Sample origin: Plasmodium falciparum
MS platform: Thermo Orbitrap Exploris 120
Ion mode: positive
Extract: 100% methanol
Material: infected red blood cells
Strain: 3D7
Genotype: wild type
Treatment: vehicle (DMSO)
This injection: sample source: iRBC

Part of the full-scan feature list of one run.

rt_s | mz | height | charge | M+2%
241 | 662.572 | 1.6e6 | - | -
241 | 635.544 | 7.4e5 | - | -
241 | 620.598 | 5.9e5 | - | -
241 | 760.707 | 3.1e5 | - | -
241 | 239.139 | 3.1e5 | - | -
242 | 688.587 | 9.6e5 | - | -
242 | 687.576 | 4.3e5 | - | -
242 | 343.198 | 4.0e5 | - | -
242 | 822.756 | 3.4e5 | - | -
242 | 213.095 | 2.9e5 | - | -
242 | 269.161 | 2.5e5 | - | -
242 | 792.630 | 1.1e6 | - | -
242 | 854.575 | 4.4e5 | - | -
242 | 194.118 | 2.9e5 | - | -
242 | 843.728 | 2.8e5 | - | -
243 | 772.621 | 1.4e6 | - | -
243 | 86.067 | 1.3e6 | - | -
243 | 760.513 | 9.0e5 | - | -
243 | 647.617 | 7.8e5 | - | -
243 | 568.567 | 6.5e5 | - | -
243 | 613.183 | 3.4e5 | - | -
243 | 904.590 | 3.2e5 | - | -
243 | 174.055 | 3.1e5 | - | -
244 | 760.643 | 1.8e6 | 1 | -
244 | 777.620 | 1.0e6 | - | -
244 | 789.679 | 6.0e5 | - | -
244 | 113.107 | 4.4e5 | - | -
244 | 222.112 | 3.4e5 | - | -
244 | 190.148 | 3.1e5 | - | -
244 | 760.462 | 2.7e5 | - | -
244 | 90.634 | 2.5e5 | - | -
244 | 84.957 | 2.2e5 | - | -
246 | 214.091 | 1.3e6 | - | -
246 | 340.259 | 3.9e5 | - | -
247 | 815.637 | 1.2e6 | - | -
247 | 705.590 | 1.1e6 | - | -
247 | 151.096 | 7.4e5 | - | -
247 | 703.546 | 4.9e5 | - | -
247 | 786.562 | 4.7e5 | - | -
247 | 824.616 | 4.5e5 | - | -
247 | 771.608 | 3.0e5 | - | -
247 | 132.102 | 2.7e5 | - | -
247 | 183.160 | 2.7e5 | - | -
247 | 774.547 | 2.4e5 | - | -
248 | 358.368 | 2.1e6 | - | -
248 | 82.953 | 1.3e6 | - | -
248 | 112.087 | 6.2e5 | - | -
248 | 85.395 | 3.7e5 | - | -
248 | 726.544 | 3.4e5 | - | -
248 | 782.604 | 3.4e5 | - | -
249 | 72.081 | 1.5e6 | - | -
249 | 761.634 | 1.4e6 | - | -
249 | 774.637 | 1.1e6 | - | -
249 | 84.846 | 9.5e5 | - | -
249 | 82.729 | 5.8e5 | - | -
249 | 86.179 | 5.6e5 | - | -
249 | 624.557 | 3.4e5 | - | -
249 | 330.337 | 3.1e5 | - | -
249 | 365.207 | 3.0e5 | - | -
249 | 199.181 | 2.6e5 | - | -
250 | 87.848 | 1.3e6 | - | -
250 | 720.588 | 9.8e5 | - | -
250 | 79.950 | 7.6e5 | - | -
250 | 761.530 | 7.0e5 | - | -
250 | 83.064 | 5.1e5 | - | -
250 | 760.487 | 4.7e5 | - | -
250 | 758.525 | 3.5e5 | - | -
250 | 625.236 | 3.4e5 | - | -
250 | 841.578 | 3.1e5 | - | -
250 | 190.148 | 3.1e5 | - | -
250 | 734.514 | 3.0e5 | - | -
250 | 786.538 | 2.9e5 | - | -
250 | 860.770 | 2.4e5 | - | -
251 | 133.133 | 3.2e5 | - | -
251 | 520.509 | 2.7e5 | - | -
251 | 538.163 | 2.2e5 | - | -
252 | 768.590 | 3.8e5 | - | -
252 | 790.537 | 2.7e5 | - | -
252 | 90.634 | 2.5e5 | - | -
252 | 627.576 | 2.4e5 | - | -
253 | 761.552 | 1.0e6 | - | -
253 | 729.563 | 3.6e5 | - | -
253 | 766.558 | 2.5e5 | - | -
254 | 87.177 | 7.5e5 | - | -
254 | 839.634 | 6.3e5 | - | -
254 | 774.658 | 2.5e5 | - | -
254 | 239.139 | 2.4e5 | - | -
255 | 90.091 | 1.6e6 | - | -
255 | 104.071 | 9.4e5 | - | -
255 | 749.531 | 2.3e5 | - | -
256 | 718.594 | 3.4e5 | - | -
256 | 762.651 | 2.5e5 | - | -
256 | 288.093 | 2.2e5 | - | -
257 | 704.559 | 4.2e5 | - | -
257 | 828.704 | 2.9e5 | - | -
257 | 758.625 | 2.6e5 | - | -
257 | 613.182 | 2.2e5 | - | -
258 | 804.639 | 5.1e5 | - | -
258 | 190.148 | 2.7e5 | - | -
259 | 801.619 | 8.8e5 | - | -
259 | 339.289 | 7.3e5 | - | -
259 | 845.741 | 3.5e5 | - | -
259 | 814.560 | 3.1e5 | - | -
259 | 832.587 | 2.6e5 | - | -
259 | 594.582 | 2.5e5 | - | -
260 | 79.021 | 2.0e6 | - | -
260 | 759.224 | 3.8e5 | - | -
260 | 90.634 | 3.3e5 | - | -
260 | 285.241 | 2.6e5 | - | -
260 | 809.654 | 2.5e5 | - | -
261 | 778.575 | 1.6e6 | - | -
261 | 765.610 | 1.2e6 | - | -
261 | 758.606 | 9.2e5 | 1 | -
261 | 623.617 | 6.5e5 | - | -
261 | 819.666 | 4.5e5 | - | -
261 | 274.274 | 4.2e5 | - | -
261 | 215.139 | 3.7e5 | - | -
261 | 674.646 | 3.4e5 | - | -
261 | 440.251 | 2.5e5 | - | -
261 | 70.953 | 2.4e5 | - | -
262 | 84.734 | 1.8e6 | - | -
262 | 646.614 | 1.7e6 | - | -
262 | 718.573 | 9.8e5 | - | -
262 | 224.128 | 6.8e5 | - | -
262 | 189.123 | 3.8e5 | - | -
262 | 1033.823 | 3.5e5 | - | -
262 | 810.530 | 3.3e5 | - | -
262 | 726.544 | 2.3e5 | - | -
263 | 213.098 | 2.0e6 | - | -
263 | 689.592 | 4.7e5 | - | -
263 | 735.629 | 4.1e5 | - | -
263 | 756.590 | 3.5e5 | - | -
263 | 87.177 | 5.9e5 | - | -
263 | 679.511 | 4.8e5 | - | -
263 | 788.527 | 3.6e5 | - | -
263 | 758.626 | 3.0e5 | - | -
263 | 690.562 | 2.3e5 | - | -
264 | 626.572 | 4.9e5 | - | -
264 | 778.623 | 4.3e5 | - | -
264 | 852.792 | 3.8e5 | - | -
264 | 760.220 | 3.0e5 | - | -
264 | 953.835 | 2.8e5 | - | -
264 | 302.305 | 2.8e5 | - | -
265 | 789.571 | 9.1e5 | - | -
265 | 665.591 | 3.7e5 | - | -
265 | 575.503 | 3.1e5 | - | -
265 | 131.118 | 2.5e5 | - | -
265 | 728.524 | 2.4e5 | - | -
266 | 788.551 | 8.1e5 | 1 | -
266 | 760.526 | 7.9e5 | - | -
266 | 118.123 | 5.7e5 | - | -
266 | 624.236 | 4.8e5 | - | -
266 | 90.067 | 3.9e5 | - | -
266 | 884.612 | 2.6e5 | - | -
266 | 341.305 | 2.5e5 | - | -
266 | 745.622 | 2.3e5 | - | -
267 | 1031.808 | 5.2e5 | - | -
267 | 634.613 | 4.2e5 | - | -
267 | 708.546 | 4.2e5 | - | -
267 | 628.602 | 3.2e5 | - | -
267 | 678.676 | 2.7e5 | - | -
268 | 642.594 | 5.1e5 | - | -
268 | 174.128 | 2.3e5 | - | -
269 | 780.590 | 1.7e6 | - | -
269 | 817.652 | 1.5e6 | - | -
269 | 698.255 | 4.4e5 | - | -
270 | 754.574 | 4.9e5 | - | -
270 | 123.055 | 3.0e5 | - | -
271 | 789.581 | 5.1e5 | - | -
272 | 314.280 | 6.0e5 | - | -
272 | 757.594 | 2.5e5 | - | -
272 | 652.661 | 2.3e5 | - | -
273 | 803.636 | 1.6e6 | - | -
273 | 781.594 | 1.1e6 | - | -
273 | 677.664 | 3.9e5 | - | -
273 | 1002.774 | 3.5e5 | - | -
273 | 699.257 | 2.4e5 | - | -
274 | 641.592 | 1.6e6 | - | -
274 | 1004.789 | 7.5e5 | - | -
274 | 734.535 | 3.3e5 | - | -
274 | 81.017 | 2.2e5 | - | -
274 | 622.614 | 1.2e6 | - | -
274 | 72.070 | 3.4e5 | - | -
274 | 729.563 | 2.9e5 | - | -
274 | 636.666 | 2.8e5 | - | -
274 | 1029.791 | 2.4e5 | - | -
275 | 82.953 | 1.2e6 | - | -
275 | 630.618 | 1.2e6 | 1 | -
275 | 792.635 | 1.0e6 | - | -
275 | 818.664 | 7.4e5 | - | -
275 | 789.554 | 4.6e5 | - | -
275 | 417.198 | 4.1e5 | - | -
275 | 760.488 | 4.0e5 | - | -
275 | 634.650 | 3.2e5 | - | -
275 | 219.134 | 3.0e5 | - | -
276 | 761.552 | 6.8e5 | - | -
276 | 774.658 | 2.4e5 | - | -
277 | 884.612 | 3.0e5 | - | -
277 | 652.650 | 2.2e5 | - | -
279 | 313.274 | 2.8e5 | - | -
